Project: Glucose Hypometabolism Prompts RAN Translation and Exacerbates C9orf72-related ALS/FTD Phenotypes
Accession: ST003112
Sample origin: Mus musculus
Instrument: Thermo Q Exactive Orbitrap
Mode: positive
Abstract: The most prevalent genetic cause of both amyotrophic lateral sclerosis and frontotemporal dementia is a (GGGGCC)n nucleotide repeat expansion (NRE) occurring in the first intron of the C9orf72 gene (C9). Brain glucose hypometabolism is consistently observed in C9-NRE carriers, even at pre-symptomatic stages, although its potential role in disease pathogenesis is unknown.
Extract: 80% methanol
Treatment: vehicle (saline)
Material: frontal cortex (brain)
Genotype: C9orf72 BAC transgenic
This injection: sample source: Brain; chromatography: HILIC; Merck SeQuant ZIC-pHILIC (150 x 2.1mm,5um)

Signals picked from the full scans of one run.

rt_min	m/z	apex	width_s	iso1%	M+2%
7.64	294.153	7.8e4	42	-	-
7.64	151.055	3.9e4	14	-	-
7.64	208.132	3.8e4	65	-	-
7.64	311.034	3.7e4	14	-	-
7.64	165.102	2.7e4	53	-	-
7.64	319.139	2.6e4	12	-	-
7.64	189.123	2.1e4	13	-	-
7.66	168.065	1.0e5	32	-	-
7.66	150.112	7.4e4	14	-	-
7.66	227.113	2.9e4	14	-	-
7.66	153.102	2.7e4	57	-	-
7.66	234.169	2.4e4	60	-	-
7.66	178.107	1.9e4	17	-	-
7.66	400.886	1.9e4	39	-	-
7.68	352.122	2.8e4	16	-	-
7.68	163.139	2.2e4	26	-	-
7.68	168.113	1.9e4	51	-	-
7.71	203.102	8.2e4	14	-	-
7.71	174.038	4.2e4	13	-	-
7.71	181.096	3.3e4	53	-	-
7.71	160.107	3.2e4	22	-	-
7.73	129.102	1.1e5	16	-	-
7.73	173.078	4.4e4	21	-	-
7.73	328.095	2.3e4	10	-	-
7.75	148.060	2.3e5	14	-	-
7.75	196.096	8.4e4	13	-	-
7.75	186.075	3.5e4	45	-	-
7.77	128.953	2.2e5	33	-	-
7.77	262.981	6.7e4	27	-	-
7.77	322.909	5.8e4	45	-	-
7.77	206.027	5.8e4	49	-	-
7.77	163.125	2.7e4	19	-	-
7.77	321.912	2.1e4	14	-	-
7.79	154.133	6.4e4	12	-	-
7.79	148.042	4.2e4	18	-	-
7.79	283.115	3.0e4	17	-	-
7.79	106.065	2.7e4	57	-	-
7.79	316.079	2.2e4	26	-	-
7.79	270.119	2.0e4	11	-	-
7.82	150.077	1.0e5	17	-	-
7.82	227.085	5.1e4	13	-	-
7.82	247.003	4.8e4	24	-	-
7.82	261.180	4.2e4	28	-	-
7.82	393.296	2.6e4	54	-	-
7.82	168.945	2.6e4	51	-	-
7.82	143.117	2.5e4	46	-	-
7.82	304.007	2.1e4	22	-	-
7.82	244.932	2.0e4	49	-	-
7.84	330.058	5.0e4	13	-	-
7.84	407.183	3.8e4	9	-	-
7.84	179.994	3.4e4	35	-	-
7.84	186.995	2.7e4	36	-	-
7.84	218.033	2.1e4	52	-	-
7.86	222.004	1.9e5	113	-	-
7.86	144.101	1.2e5	14	-	-
7.86	144.927	5.5e4	34	-	-
7.86	106.045	4.6e4	64	-	-
7.86	261.143	3.6e4	13	-	-
7.86	362.085	2.9e4	8	-	-
7.86	195.112	2.9e4	27	-	-
7.86	180.978	2.1e4	38	-	-
7.88	251.138	5.6e4	14	-	-
7.88	276.125	5.2e4	10	-	-
7.88	266.149	4.0e4	14	-	-
7.88	235.092	1.9e4	8	-	-
7.90	241.079	4.5e4	10	-	-
7.90	86.023	1.9e4	44	-	-
7.92	155.081	1.9e5	16	-	-
7.92	166.107	8.9e4	11	-	-
7.92	117.102	7.4e4	30	-	-
7.92	257.073	7.3e4	14	-	-
7.92	113.107	6.4e4	25	-	-
7.92	233.914	5.1e4	32	-	-
7.92	99.055	4.9e4	79	-	-
7.92	236.037	4.0e4	16	-	-
7.92	141.102	3.9e4	30	-	-
7.92	205.100	3.0e4	6	-	-
7.92	199.068	2.5e4	9	-	-
7.92	130.081	2.4e4	9	-	-
7.92	261.120	2.1e4	21	-	-
7.94	112.087	2.9e5	71	7	-
7.94	244.078	2.7e5	43	-	-
7.94	213.123	2.5e5	43	11	-
7.94	269.123	1.7e5	10	11	-
7.94	339.132	1.1e5	9	-	-
7.94	190.107	1.1e5	44	-	-
7.94	305.161	8.8e4	10	-	-
7.94	284.159	6.7e4	24	-	-
7.94	216.122	5.9e4	12	-	-
7.94	148.133	4.5e4	34	-	-
7.94	128.081	4.4e4	48	-	-
7.94	246.094	4.4e4	14	-	-
7.94	235.912	4.3e4	30	-	-
7.94	172.107	2.7e4	7	-	-
7.94	92.070	2.6e4	45	-	-
7.94	304.165	2.5e4	7	-	-
7.94	187.180	2.4e4	63	-	-
7.94	273.047	2.1e4	11	-	-
7.94	274.046	1.9e4	9	-	-
7.96	132.076	4.0e5	31	-	-
7.96	134.117	1.3e5	15	-	-
7.96	135.002	8.6e4	15	-	-
7.96	334.963	5.1e4	15	-	-
7.96	170.117	4.1e4	14	-	-
7.96	228.083	4.1e4	9	-	-
7.96	601.332	3.4e4	24	44	-
7.96	271.139	2.5e4	9	-	-
7.96	218.936	2.5e4	7	-	-
7.96	219.133	1.9e4	6	-	-
7.98	103.086	1.4e5	48	-	-
7.98	192.122	8.8e4	11	-	-
7.98	228.097	8.7e4	10	-	-
7.98	106.086	3.6e4	41	-	-
8.00	215.138	2.3e5	12	12	-
8.00	152.070	1.4e5	18	-	-
8.00	147.076	4.4e4	41	-	-
8.00	228.195	3.0e4	51	-	-
8.02	217.117	2.2e5	12	13	-
8.02	212.127	1.2e5	28	14	-
8.02	116.064	1.0e5	16	-	-
8.02	168.122	8.5e4	95	-	-
8.02	245.149	4.1e4	16	-	-
8.02	252.015	3.5e4	15	-	-
8.02	76.039	2.6e4	66	-	-
8.02	281.149	2.5e4	7	-	-
8.02	174.075	2.1e4	34	-	-
8.04	118.075	8.0e4	5	-	-
8.04	405.198	4.8e4	21	-	-
8.04	160.116	4.3e4	15	-	-
8.04	252.143	3.5e4	30	-	-
8.04	239.138	3.5e4	34	-	-
8.04	133.076	3.0e4	21	-	-
8.04	257.148	2.8e4	57	-	-
8.04	320.038	2.5e4	5	-	-
8.04	230.033	2.2e4	10	-	-
8.04	184.107	2.2e4	53	-	-
8.04	192.101	2.1e4	11	-	-
8.04	233.112	2.1e4	10	-	-
8.04	314.170	2.1e4	11	-	-
8.04	354.283	1.9e4	65	-	-
8.06	94.065	2.4e5	17	-	-
8.06	146.165	1.7e5	55	-	-
8.06	287.116	9.7e4	11	-	-
8.06	156.076	9.0e4	77	-	-
8.06	162.050	8.7e4	11	-	-
8.06	199.038	8.7e4	85	-	-
8.06	194.084	4.8e4	23	-	-
8.06	279.062	4.3e4	8	-	-
8.06	127.050	4.0e4	71	-	-
8.06	175.118	2.7e4	28	-	-
8.06	226.047	2.7e4	62	-	-
8.06	371.238	2.4e4	13	-	-
8.06	221.073	2.4e4	15	-	-
8.06	160.180	2.3e4	10	-	-
8.06	684.199	1.9e4	12	-	-
8.08	119.083	7.4e4	8	-	-
8.08	161.107	6.1e4	29	-	-
8.08	129.065	6.0e4	83	-	-
8.08	199.085	4.1e4	10	-	-
8.08	122.060	3.7e4	64	-	-
8.08	158.164	3.4e4	16	-	-
8.08	260.052	3.3e4	15	-	-
8.08	257.080	3.2e4	7	-	-
8.08	193.143	3.2e4	49	-	-
8.08	247.078	3.2e4	18	-	-
8.08	149.059	3.1e4	6	-	-
8.08	116.055	2.9e4	11	-	-
8.08	262.090	2.8e4	16	-	-
8.08	224.185	2.7e4	58	-	-
8.08	140.081	2.5e4	72	-	-
8.08	275.159	2.4e4	11	-	-
8.08	209.128	2.3e4	29	-	-
8.10	166.072	1.4e5	23	-	-
8.10	240.108	7.5e4	12	-	-
8.10	267.133	4.5e4	7	-	-
8.10	263.084	4.1e4	11	-	-
8.10	156.101	4.0e4	20	-	-
8.10	119.016	3.4e4	8	-	-
8.10	168.076	2.9e4	32	-	-
8.10	134.059	2.9e4	35	-	-
8.10	133.079	2.7e4	34	-	-
8.10	191.163	2.6e4	54	-	-
8.10	312.121	2.5e4	6	-	-
8.10	161.070	2.3e4	64	-	-
8.12	117.067	2.9e5	10	-	-
8.12	220.070	1.8e5	11	-	-
8.12	163.053	1.6e5	17	-	-
8.12	219.018	1.6e5	10	-	-
8.12	276.065	1.3e5	10	-	-
8.12	310.175	1.3e5	39	26	-
8.12	137.070	1.0e5	27	-	-
8.12	188.053	7.9e4	13	-	-
8.12	205.118	7.8e4	11	-	-
8.12	139.015	7.8e4	8	-	-
8.12	221.016	7.4e4	10	-	-
8.12	184.096	5.5e4	18	-	-
8.12	207.077	5.4e4	88	-	-
8.12	194.047	4.6e4	12	-	-
8.12	135.055	3.4e4	65	-	-
8.12	235.080	2.8e4	23	-	-
